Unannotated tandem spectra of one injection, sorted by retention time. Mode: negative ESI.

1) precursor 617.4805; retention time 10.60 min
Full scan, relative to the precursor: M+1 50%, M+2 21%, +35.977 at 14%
126.906 = 115 / 363.187 = 688 / 364.186 = 192 / 531.371 = 734 / 532.379 = 340 / 533.376 = 146 / 570.509 = 138 / 601.418 = 120 /
601.448 = 1000 / 602.453 = 394 / 603.457 = 100 / 617.483 = 315

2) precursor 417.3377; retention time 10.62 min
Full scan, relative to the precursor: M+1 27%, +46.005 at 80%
343.303 = 1000

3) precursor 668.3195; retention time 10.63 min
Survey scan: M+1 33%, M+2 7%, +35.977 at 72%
113.989 = 816 / 364.190 = 775 / 366.181 = 775 / 533.354 = 1000

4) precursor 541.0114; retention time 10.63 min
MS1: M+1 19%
124.925 = 228 / 126.905 = 772 / 212.039 = 238 / 389.250 = 539 / 390.258 = 189 / 541.010 = 1000

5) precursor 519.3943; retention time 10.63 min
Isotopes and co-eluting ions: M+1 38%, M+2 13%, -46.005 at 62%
459.326 = 53 / 473.387 = 1000 / 474.385 = 345 / 475.381 = 139

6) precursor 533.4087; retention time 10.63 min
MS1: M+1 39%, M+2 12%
126.905 = 38 / 473.386 = 1000 / 474.387 = 315 / 475.386 = 71

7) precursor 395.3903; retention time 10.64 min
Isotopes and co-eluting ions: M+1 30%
395.388 = 1000

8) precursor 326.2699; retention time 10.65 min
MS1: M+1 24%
325.184 = 1000

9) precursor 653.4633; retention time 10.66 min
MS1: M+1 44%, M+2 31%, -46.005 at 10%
112.986 = 1000 / 126.906 = 316 / 162.981 = 162 / 255.236 = 491 / 653.466 = 364

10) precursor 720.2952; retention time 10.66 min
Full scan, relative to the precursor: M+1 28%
126.905 = 413 / 282.282 = 391 / 284.296 = 224 / 312.292 = 1000

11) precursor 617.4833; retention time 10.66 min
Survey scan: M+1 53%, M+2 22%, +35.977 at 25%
126.905 = 169 / 130.993 = 118 / 363.184 = 810 / 364.188 = 360 / 365.181 = 311 / 531.370 = 847 / 532.367 = 334 / 533.363 = 123 /
533.379 = 91 / 570.511 = 100 / 601.452 = 1000 / 602.455 = 225 / 603.453 = 132 / 617.486 = 362

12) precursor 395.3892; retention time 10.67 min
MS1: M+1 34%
395.390 = 1000

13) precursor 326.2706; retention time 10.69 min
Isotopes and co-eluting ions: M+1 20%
279.222 = 1000

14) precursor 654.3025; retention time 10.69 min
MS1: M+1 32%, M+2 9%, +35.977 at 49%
112.986 = 1000 / 162.979 = 102 / 255.233 = 44 / 256.238 = 63 / 312.280 = 54 / 591.820 = 36

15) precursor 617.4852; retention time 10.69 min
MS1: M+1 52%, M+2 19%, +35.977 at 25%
126.904 = 105 / 283.270 = 98 / 363.185 = 706 / 364.175 = 86 / 364.192 = 261 / 531.375 = 1000 / 531.398 = 86 / 532.370 = 308 /
533.379 = 148 / 570.513 = 96 / 601.453 = 792 / 602.453 = 332 / 603.451 = 135 / 617.478 = 250

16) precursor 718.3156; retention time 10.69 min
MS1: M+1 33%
126.905 = 297 / 282.281 = 126 / 312.292 = 1000 / 313.293 = 271

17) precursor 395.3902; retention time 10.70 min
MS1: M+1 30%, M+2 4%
395.390 = 1000

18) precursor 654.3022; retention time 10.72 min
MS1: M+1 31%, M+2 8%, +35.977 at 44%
112.986 = 1000 / 113.988 = 45 / 118.993 = 241 / 125.094 = 60 / 155.012 = 45 / 162.982 = 347 / 169.087 = 166 / 312.291 = 198 /
352.286 = 55 / 415.223 = 80 / 499.369 = 55 / 576.489 = 55

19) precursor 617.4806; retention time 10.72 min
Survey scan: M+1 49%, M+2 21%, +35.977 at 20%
126.906 = 98 / 363.185 = 992 / 364.188 = 166 / 531.346 = 78 / 531.374 = 1000 / 532.377 = 363 / 533.369 = 124 / 570.498 = 80 /
601.450 = 676 / 602.449 = 245 / 603.454 = 161 / 617.481 = 268

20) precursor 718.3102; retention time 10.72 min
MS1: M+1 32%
126.905 = 153 / 283.285 = 90 / 312.290 = 1000 / 313.297 = 109

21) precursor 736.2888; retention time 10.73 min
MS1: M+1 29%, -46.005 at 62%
126.903 = 45 / 266.284 = 80 / 282.280 = 1000 / 283.281 = 186 / 284.299 = 38 / 326.271 = 475 / 327.274 = 94 / 328.287 = 36 /
344.283 = 53 / 617.472 = 30 / 677.448 = 41 / 678.447 = 32

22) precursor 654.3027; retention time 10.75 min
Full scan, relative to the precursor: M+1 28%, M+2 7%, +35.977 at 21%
112.986 = 146 / 118.993 = 535 / 162.982 = 1000 / 163.986 = 27 / 165.014 = 33 / 171.104 = 43 / 195.023 = 27 / 312.291 = 458 /
313.295 = 146 / 323.295 = 26 / 352.284 = 39 / 415.238 = 74 / 534.297 = 40 / 572.406 = 24

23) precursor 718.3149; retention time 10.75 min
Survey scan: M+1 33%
126.905 = 195 / 282.278 = 145 / 283.284 = 86 / 283.290 = 99 / 284.296 = 109 / 312.291 = 1000 / 313.294 = 235

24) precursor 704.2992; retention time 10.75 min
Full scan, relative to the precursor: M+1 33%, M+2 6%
109.986 = 98 / 126.904 = 203 / 254.253 = 72 / 312.287 = 91 / 313.293 = 85 / 641.571 = 246 / 642.535 = 89 / 642.576 = 1000 /
643.545 = 87 / 643.571 = 406 / 644.573 = 163 / 645.557 = 67

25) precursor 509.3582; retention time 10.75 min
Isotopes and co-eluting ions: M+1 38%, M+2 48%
126.905 = 865 / 272.229 = 1000

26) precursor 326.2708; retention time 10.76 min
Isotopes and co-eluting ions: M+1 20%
282.282 = 1000

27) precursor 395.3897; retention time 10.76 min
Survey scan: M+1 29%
395.390 = 1000

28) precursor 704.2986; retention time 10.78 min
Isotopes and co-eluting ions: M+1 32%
126.905 = 162 / 254.813 = 118 / 312.292 = 224 / 373.306 = 92 / 641.575 = 195 / 642.575 = 1000 / 643.575 = 748 / 643.617 = 127 /
644.573 = 160 / 645.576 = 96

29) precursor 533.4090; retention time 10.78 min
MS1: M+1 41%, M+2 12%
219.088 = 30 / 473.385 = 1000 / 474.388 = 298 / 475.364 = 24 / 475.385 = 68

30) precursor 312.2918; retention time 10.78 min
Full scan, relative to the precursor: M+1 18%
221.064 = 1000 / 312.294 = 889

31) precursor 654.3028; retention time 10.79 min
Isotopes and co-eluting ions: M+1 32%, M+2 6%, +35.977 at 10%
109.854 = 25 / 112.986 = 76 / 118.993 = 521 / 125.100 = 28 / 126.905 = 21 / 162.982 = 1000 / 195.026 = 24 / 312.292 = 424 /
313.296 = 151 / 341.003 = 24 / 352.285 = 40 / 359.023 = 20 / 415.236 = 29 / 534.303 = 21

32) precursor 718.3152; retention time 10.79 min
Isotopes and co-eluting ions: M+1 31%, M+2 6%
126.906 = 116 / 308.262 = 45 / 312.291 = 1000 / 313.298 = 130

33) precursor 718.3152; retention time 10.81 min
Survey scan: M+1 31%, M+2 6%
126.907 = 49 / 312.262 = 36 / 312.290 = 1000 / 313.295 = 175 / 351.113 = 38 / 461.298 = 38 / 671.610 = 58

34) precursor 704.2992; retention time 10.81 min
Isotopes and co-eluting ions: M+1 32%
126.906 = 64 / 312.290 = 139 / 641.571 = 256 / 642.573 = 1000 / 643.574 = 836 / 644.580 = 86

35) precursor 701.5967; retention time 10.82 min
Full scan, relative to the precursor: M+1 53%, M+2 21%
126.907 = 74 / 255.232 = 43 / 256.812 = 33 / 312.289 = 174 / 362.004 = 31 / 395.389 = 28 / 496.278 = 35 / 640.990 = 34 /
641.573 = 1000 / 642.576 = 503 / 643.572 = 121

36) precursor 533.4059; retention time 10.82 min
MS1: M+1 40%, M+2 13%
126.904 = 42 / 473.386 = 1000 / 474.389 = 302 / 475.385 = 75

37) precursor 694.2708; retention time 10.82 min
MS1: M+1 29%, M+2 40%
126.904 = 1000

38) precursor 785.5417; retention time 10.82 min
126.905 = 174 / 235.079 = 61 / 253.217 = 1000 / 254.222 = 254 / 489.308 = 246 / 490.298 = 66 / 490.314 = 44 / 531.376 = 100 /
532.374 = 58 / 725.524 = 61 / 726.506 = 82 / 769.617 = 50 / 769.642 = 59 / 785.546 = 43

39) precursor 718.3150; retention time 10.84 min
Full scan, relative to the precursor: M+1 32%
126.904 = 35 / 144.866 = 22 / 312.291 = 1000 / 313.296 = 194 / 314.298 = 26 / 352.277 = 23 / 534.279 = 49 / 578.273 = 26 /
579.276 = 35 / 671.627 = 26 / 699.559 = 21

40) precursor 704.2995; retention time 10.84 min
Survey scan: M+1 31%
126.905 = 125 / 183.104 = 63 / 312.295 = 165 / 641.573 = 138 / 642.547 = 158 / 642.575 = 1000 / 643.573 = 348 / 644.575 = 109

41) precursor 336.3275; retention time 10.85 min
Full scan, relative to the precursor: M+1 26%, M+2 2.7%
336.303 = 41 / 336.327 = 1000

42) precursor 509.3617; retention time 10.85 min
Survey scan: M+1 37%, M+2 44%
363.183 = 1000 / 434.262 = 716

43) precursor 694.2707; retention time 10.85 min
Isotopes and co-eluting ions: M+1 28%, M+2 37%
126.905 = 881 / 571.338 = 1000

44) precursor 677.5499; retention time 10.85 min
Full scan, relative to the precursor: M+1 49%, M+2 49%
126.905 = 1000

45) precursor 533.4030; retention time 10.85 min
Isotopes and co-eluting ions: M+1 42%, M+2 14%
126.904 = 23 / 473.386 = 1000 / 474.387 = 311 / 475.385 = 100

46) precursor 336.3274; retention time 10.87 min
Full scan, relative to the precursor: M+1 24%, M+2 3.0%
126.905 = 53 / 336.328 = 1000

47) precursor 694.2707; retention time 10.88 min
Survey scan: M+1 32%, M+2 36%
126.906 = 1000

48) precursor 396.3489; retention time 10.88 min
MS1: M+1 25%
336.324 = 1000

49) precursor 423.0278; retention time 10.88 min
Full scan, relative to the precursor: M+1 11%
365.164 = 1000

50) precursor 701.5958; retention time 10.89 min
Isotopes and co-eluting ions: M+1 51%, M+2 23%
126.904 = 106 / 312.292 = 204 / 374.168 = 32 / 476.267 = 55 / 476.280 = 72 / 641.520 = 30 / 641.572 = 1000 / 642.577 = 574 /
643.576 = 213 / 644.579 = 42 / 645.531 = 31

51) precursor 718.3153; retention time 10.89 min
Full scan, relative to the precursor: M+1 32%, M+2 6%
312.291 = 1000 / 313.295 = 281 / 314.298 = 32 / 514.286 = 21 / 681.405 = 21

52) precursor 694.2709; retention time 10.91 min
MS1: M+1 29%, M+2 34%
126.904 = 1000 / 190.023 = 352 / 284.283 = 362

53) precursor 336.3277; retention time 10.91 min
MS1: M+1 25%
336.327 = 1000

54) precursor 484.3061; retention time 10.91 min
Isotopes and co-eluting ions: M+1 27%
437.424 = 979 / 438.441 = 1000

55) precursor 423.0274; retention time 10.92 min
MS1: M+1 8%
365.165 = 1000

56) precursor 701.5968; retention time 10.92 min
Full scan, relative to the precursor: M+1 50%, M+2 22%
312.292 = 108 / 313.295 = 49 / 476.274 = 29 / 641.572 = 1000 / 642.504 = 21 / 642.578 = 372 / 643.572 = 185

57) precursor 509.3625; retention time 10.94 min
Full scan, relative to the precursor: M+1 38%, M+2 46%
169.061 = 1000

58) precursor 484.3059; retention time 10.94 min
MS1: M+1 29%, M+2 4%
312.293 = 1000 / 438.438 = 1000

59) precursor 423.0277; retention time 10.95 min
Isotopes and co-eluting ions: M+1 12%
423.417 = 1000

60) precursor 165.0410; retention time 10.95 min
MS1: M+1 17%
149.009 = 1000

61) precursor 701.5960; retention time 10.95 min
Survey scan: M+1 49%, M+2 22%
126.906 = 102 / 312.291 = 81 / 313.289 = 55 / 558.676 = 43 / 578.562 = 26 / 641.573 = 1000 / 642.576 = 373 / 643.577 = 184

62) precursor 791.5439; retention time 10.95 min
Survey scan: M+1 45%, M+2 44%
126.905 = 812 / 255.233 = 1000 / 256.235 = 411 / 281.243 = 184 / 357.318 = 208 / 422.201 = 285 / 462.360 = 184 / 492.324 = 193 /
791.541 = 701

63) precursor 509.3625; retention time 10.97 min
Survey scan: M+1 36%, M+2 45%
363.185 = 1000

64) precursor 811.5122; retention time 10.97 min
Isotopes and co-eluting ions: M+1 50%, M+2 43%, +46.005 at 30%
126.904 = 442 / 329.285 = 156 / 417.378 = 123 / 811.514 = 1000

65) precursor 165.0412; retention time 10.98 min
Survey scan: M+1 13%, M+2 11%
149.008 = 1000

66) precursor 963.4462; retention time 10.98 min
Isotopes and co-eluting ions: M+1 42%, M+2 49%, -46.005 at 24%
126.905 = 1000 / 963.453 = 39

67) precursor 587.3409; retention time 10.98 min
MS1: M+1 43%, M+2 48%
255.233 = 341 / 533.354 = 1000 / 534.350 = 255

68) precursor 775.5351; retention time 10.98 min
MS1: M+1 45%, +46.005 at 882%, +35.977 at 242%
126.905 = 224 / 253.094 = 71 / 255.233 = 820 / 256.236 = 186 / 301.218 = 1000 / 302.220 = 398 / 491.316 = 67 / 524.474 = 58 /
538.297 = 50 / 739.306 = 58

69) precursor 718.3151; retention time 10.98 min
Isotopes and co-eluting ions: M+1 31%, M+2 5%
312.291 = 1000 / 313.295 = 252 / 314.296 = 20 / 578.271 = 25

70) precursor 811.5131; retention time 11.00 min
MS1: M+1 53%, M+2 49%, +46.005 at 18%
126.906 = 358 / 141.016 = 183 / 255.229 = 128 / 797.226 = 108 / 811.514 = 1000

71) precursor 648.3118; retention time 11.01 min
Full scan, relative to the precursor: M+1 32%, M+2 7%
112.987 = 614 / 126.906 = 1000 / 255.236 = 614

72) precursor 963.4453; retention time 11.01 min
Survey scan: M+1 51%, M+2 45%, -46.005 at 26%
126.905 = 1000 / 963.442 = 51

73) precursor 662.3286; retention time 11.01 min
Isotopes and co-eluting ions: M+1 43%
126.905 = 201 / 312.289 = 167 / 363.185 = 446 / 364.186 = 142 / 531.377 = 495 / 562.643 = 139 / 601.433 = 137 / 601.453 = 552 /
602.450 = 152 / 617.481 = 1000 / 618.487 = 358

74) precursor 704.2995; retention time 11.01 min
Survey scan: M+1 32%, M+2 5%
255.225 = 72 / 312.292 = 685 / 313.292 = 123 / 314.299 = 93 / 641.571 = 151 / 642.576 = 1000 / 643.576 = 354 / 644.576 = 81 /
702.544 = 118

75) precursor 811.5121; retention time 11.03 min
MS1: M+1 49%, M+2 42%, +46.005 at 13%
126.905 = 273 / 281.248 = 188 / 811.514 = 1000

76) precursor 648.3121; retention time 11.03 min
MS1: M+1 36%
126.907 = 1000

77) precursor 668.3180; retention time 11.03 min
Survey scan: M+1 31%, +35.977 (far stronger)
126.904 = 1000 / 533.350 = 516 / 561.298 = 462 / 579.363 = 419 / 620.463 = 559 / 620.483 = 516 / 636.376 = 452

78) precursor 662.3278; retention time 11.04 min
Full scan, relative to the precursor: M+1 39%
312.295 = 90 / 363.183 = 395 / 531.373 = 692 / 532.377 = 197 / 601.452 = 295 / 602.452 = 122 / 617.480 = 1000 / 618.484 = 256

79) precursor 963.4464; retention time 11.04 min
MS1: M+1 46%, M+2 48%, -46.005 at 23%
126.905 = 1000 / 963.443 = 43

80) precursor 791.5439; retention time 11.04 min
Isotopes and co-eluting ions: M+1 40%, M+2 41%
126.905 = 275 / 255.234 = 255 / 702.547 = 147 / 791.540 = 1000

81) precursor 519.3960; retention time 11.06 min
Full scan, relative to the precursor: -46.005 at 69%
177.055 = 53 / 219.082 = 79 / 279.029 = 57 / 459.336 = 47 / 473.384 = 1000 / 474.390 = 374

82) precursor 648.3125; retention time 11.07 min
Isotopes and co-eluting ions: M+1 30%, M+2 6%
100.003 = 673 / 126.906 = 782 / 531.379 = 1000

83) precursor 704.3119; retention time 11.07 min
312.293 = 434 / 313.298 = 161 / 641.564 = 252 / 641.579 = 173 / 642.581 = 1000 / 643.578 = 455 / 644.558 = 91 / 644.584 = 152

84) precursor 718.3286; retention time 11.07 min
126.906 = 21 / 255.235 = 21 / 312.249 = 21 / 312.291 = 1000 / 313.294 = 247 / 314.297 = 41 / 324.292 = 27 / 423.026 = 20 /
514.269 = 26 / 578.270 = 25

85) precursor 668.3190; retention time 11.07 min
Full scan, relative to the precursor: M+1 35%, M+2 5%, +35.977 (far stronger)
312.292 = 755 / 533.330 = 1000

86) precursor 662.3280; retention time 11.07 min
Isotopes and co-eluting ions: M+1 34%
126.906 = 226 / 296.214 = 93 / 312.294 = 89 / 363.185 = 303 / 364.189 = 85 / 531.373 = 182 / 532.379 = 75 / 601.454 = 361 /
617.481 = 1000 / 618.483 = 353

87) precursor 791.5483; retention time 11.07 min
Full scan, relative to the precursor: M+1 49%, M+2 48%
126.904 = 280 / 255.233 = 437 / 256.229 = 130 / 791.545 = 1000

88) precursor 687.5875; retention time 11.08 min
313.297 = 105 / 641.573 = 1000 / 642.577 = 293 / 643.565 = 133 / 643.581 = 130

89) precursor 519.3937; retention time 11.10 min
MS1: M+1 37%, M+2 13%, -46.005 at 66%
163.076 = 68 / 471.256 = 62 / 473.383 = 1000 / 474.388 = 423

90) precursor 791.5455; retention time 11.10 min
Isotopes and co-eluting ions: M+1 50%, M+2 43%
126.906 = 522 / 255.236 = 211 / 791.545 = 1000

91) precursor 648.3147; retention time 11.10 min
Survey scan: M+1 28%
312.284 = 1000

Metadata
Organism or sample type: Asparagopsis taxiformis
Acquired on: Bruker timsTOF
Study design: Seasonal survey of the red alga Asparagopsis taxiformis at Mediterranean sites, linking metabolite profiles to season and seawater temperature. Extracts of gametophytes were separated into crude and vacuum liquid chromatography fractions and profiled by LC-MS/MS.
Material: gametophyte thalli
Sampling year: 2022
Time: Winter
Sample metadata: month: 12; fractiontype: B'
Dataset: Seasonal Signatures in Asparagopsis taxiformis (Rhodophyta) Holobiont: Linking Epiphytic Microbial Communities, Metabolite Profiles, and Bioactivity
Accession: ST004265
